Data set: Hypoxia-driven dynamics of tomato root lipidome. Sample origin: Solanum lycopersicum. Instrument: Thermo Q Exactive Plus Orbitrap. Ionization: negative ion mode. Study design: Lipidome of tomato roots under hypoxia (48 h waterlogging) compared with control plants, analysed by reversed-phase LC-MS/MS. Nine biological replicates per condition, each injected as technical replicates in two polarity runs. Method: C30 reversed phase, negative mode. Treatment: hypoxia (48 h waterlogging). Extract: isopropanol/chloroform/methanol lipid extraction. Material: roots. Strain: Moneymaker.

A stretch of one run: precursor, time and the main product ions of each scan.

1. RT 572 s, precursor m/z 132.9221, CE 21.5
100.932:7 115.919:100 132.922:23

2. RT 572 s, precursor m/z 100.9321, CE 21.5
71.112:4 71.116:5 78.848:2 90.572:2 100.932:100

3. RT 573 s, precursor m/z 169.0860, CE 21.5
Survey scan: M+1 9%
101.131:10 125.096:100 146.079:9 169.086:42

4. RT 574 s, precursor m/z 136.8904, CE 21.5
93.033:11 93.038:3 93.044:4 136.890:100

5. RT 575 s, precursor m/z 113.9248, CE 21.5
68.994:27 69.998:24 97.930:8 113.925:100

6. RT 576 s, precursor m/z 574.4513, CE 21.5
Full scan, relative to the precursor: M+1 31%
74.933:1 150.885:1 200.779:1 279.165:1 513.916:1 574.451:100

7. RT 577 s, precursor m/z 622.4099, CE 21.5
89.023:5 119.033:3 152.994:2 268.059:3 353.342:45 576.365:5 622.409:100

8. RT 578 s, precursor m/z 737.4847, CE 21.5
152.995:7 277.217:15 278.221:22 279.233:100 280.226:5 458.267:5 737.487:13

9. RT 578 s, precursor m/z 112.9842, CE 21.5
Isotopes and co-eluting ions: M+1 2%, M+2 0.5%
68.994:100 112.984:10

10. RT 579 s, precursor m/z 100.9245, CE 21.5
99.924:32 100.898:1 100.925:31 100.932:100 100.944:13

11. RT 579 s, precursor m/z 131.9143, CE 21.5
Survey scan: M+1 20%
99.924:9 100.932:6 115.919:100

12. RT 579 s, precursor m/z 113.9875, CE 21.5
68.994:100 69.998:91 97.930:41 113.988:17

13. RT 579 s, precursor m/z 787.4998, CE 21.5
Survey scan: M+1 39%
54.947:1 61.987:1 75.007:4 85.028:2 95.013:1 99.007:2 113.023:10 171.101:2 175.024:3 219.878:1 277.217:18 279.233:4 280.237:2 509.276:3 527.283:8 636.460:2 787.500:100

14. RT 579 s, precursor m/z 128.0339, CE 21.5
68.906:19 68.910:67 99.925:7 128.034:100

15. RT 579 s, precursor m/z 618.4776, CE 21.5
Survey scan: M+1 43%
69.988:6 415.863:1 446.279:1 460.535:1 473.145:1 550.387:4 618.478:100

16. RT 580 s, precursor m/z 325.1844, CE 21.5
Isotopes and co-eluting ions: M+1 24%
88.990:1 131.875:3 174.955:6 175.865:7 175.959:2 234.887:2 325.184:100

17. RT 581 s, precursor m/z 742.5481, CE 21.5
71.012:4 78.957:2 113.023:9 152.995:7 241.217:5 251.201:2 253.217:3 254.220:2 269.249:5 275.201:2 276.204:2 277.217:8 278.220:5 279.233:12 280.236:15 281.239:11 282.241:5 283.246:2 293.212:12 307.227:2 377.210:14 395.219:5 413.208:4 552.499:1 655.435:22 666.531:2 710.519:2 742.555:100

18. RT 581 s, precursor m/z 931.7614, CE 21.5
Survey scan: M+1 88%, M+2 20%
355.322:100

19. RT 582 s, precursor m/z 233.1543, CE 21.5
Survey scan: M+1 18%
68.931:4 68.936:24 83.049:2 87.882:1 115.002:2 188.941:3 189.940:1 233.154:100

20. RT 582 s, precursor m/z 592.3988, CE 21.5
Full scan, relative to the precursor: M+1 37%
224.032:4 367.358:33 503.350:2 592.398:100

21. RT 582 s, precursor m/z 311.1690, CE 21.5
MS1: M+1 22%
63.916:1 69.085:23 69.090:9 118.854:1 142.958:1 165.978:2 174.955:2 311.169:100

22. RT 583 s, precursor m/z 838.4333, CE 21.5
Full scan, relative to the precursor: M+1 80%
72.905:2 219.107:5 219.124:3 279.233:4 359.322:2 468.159:5 542.171:3 578.118:3 649.499:3 820.422:23 838.430:100

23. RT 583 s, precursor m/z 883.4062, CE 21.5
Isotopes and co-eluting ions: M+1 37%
196.037:10 252.956:7 270.966:17 277.219:5 288.976:8 531.179:13 533.196:29 549.189:7 551.206:10 575.169:5 577.186:100 791.393:41

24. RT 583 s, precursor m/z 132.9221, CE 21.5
100.932:8 115.919:100 116.919:5 132.922:21

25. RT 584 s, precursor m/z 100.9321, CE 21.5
68.916:8 68.921:4 100.932:100

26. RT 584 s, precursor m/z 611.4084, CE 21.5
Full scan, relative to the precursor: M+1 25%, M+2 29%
186.160:9 188.053:10 367.440:11 464.768:9 491.371:16 611.412:100

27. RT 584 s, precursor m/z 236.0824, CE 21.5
53.016:5 70.948:26 91.930:19 103.919:23 107.925:10 145.930:8 174.009:32 176.024:66 178.040:100 190.927:8 198.254:6 236.081:17

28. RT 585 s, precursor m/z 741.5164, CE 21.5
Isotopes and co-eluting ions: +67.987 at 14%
152.995:28 165.018:6 251.202:10 253.195:4 253.217:45 255.233:28 275.202:47 277.217:100 279.233:83 280.236:99 281.239:57 282.242:16 283.227:14 284.231:10 389.210:5 459.271:4 460.274:6 481.254:6

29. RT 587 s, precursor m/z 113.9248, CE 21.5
68.994:33 69.998:27 97.930:12 113.925:100

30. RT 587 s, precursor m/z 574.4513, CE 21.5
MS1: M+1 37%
219.113:1 387.888:1 487.403:1 528.464:1 574.451:100

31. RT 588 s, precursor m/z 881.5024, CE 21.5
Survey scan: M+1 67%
78.957:7 97.952:4 124.930:4 152.995:10 171.102:19 187.097:44 223.000:8 241.012:49 255.233:20 259.022:5 260.028:4 297.039:10 374.301:4 391.225:29 441.152:5 451.246:27 485.144:8 535.338:14 553.277:30 571.292:8 603.292:6 653.332:4 725.389:100 737.496:5 741.384:93 821.518:4

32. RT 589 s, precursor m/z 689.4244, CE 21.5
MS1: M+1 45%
68.994:12 112.984:100

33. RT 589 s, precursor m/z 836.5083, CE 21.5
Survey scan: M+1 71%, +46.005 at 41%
85.903:57 123.143:66 237.007:56 279.233:94 643.698:64 647.575:78 836.516:100

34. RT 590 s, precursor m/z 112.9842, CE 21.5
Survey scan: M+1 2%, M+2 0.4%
68.994:100 112.984:11

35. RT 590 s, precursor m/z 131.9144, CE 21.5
99.924:18 100.932:4 115.919:100

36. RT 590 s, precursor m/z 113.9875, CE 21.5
68.994:100 69.998:96 97.930:27 113.988:17

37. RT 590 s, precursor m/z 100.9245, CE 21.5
99.924:41 100.903:2 100.924:57 100.932:100 100.965:1

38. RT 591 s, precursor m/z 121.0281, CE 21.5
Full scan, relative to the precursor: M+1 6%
86.914:3 114.948:3 121.028:100

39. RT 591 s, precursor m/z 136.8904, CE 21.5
84.022:3 93.033:18 93.044:4 136.891:100

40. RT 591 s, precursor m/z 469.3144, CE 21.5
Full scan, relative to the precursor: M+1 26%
64.969:13 78.007:14 112.984:100 194.937:14 457.455:15

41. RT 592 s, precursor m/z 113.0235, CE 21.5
68.994:100

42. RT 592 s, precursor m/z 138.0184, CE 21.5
50.352:4 55.570:5 70.857:7 70.861:22 75.158:4 78.301:6 138.018:100

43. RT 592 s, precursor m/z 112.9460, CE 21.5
68.994:100

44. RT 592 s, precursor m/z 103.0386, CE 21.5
53.048:13 57.033:100 58.038:12 59.012:14 100.925:68 103.039:29

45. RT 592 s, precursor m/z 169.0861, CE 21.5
97.263:15 97.269:17 101.706:11 117.192:9 125.096:100 131.922:10 161.222:9 169.086:37

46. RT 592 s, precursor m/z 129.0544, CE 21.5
65.464:48 85.028:97 91.132:43 97.264:65 97.269:100 99.924:82 124.460:48

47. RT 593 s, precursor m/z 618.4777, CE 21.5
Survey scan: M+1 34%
122.925:2 161.948:3 184.939:3 309.765:3 618.478:100

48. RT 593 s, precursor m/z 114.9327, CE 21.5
68.994:33 92.980:3 97.930:10 99.924:62 114.933:100

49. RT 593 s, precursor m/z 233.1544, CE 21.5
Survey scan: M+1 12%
65.982:2 99.854:2 120.097:2 188.942:3 233.154:100

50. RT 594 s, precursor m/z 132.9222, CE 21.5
100.932:5 115.919:100 116.920:5 132.922:20

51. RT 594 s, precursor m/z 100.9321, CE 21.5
62.021:1 70.980:6 97.861:1 100.932:100
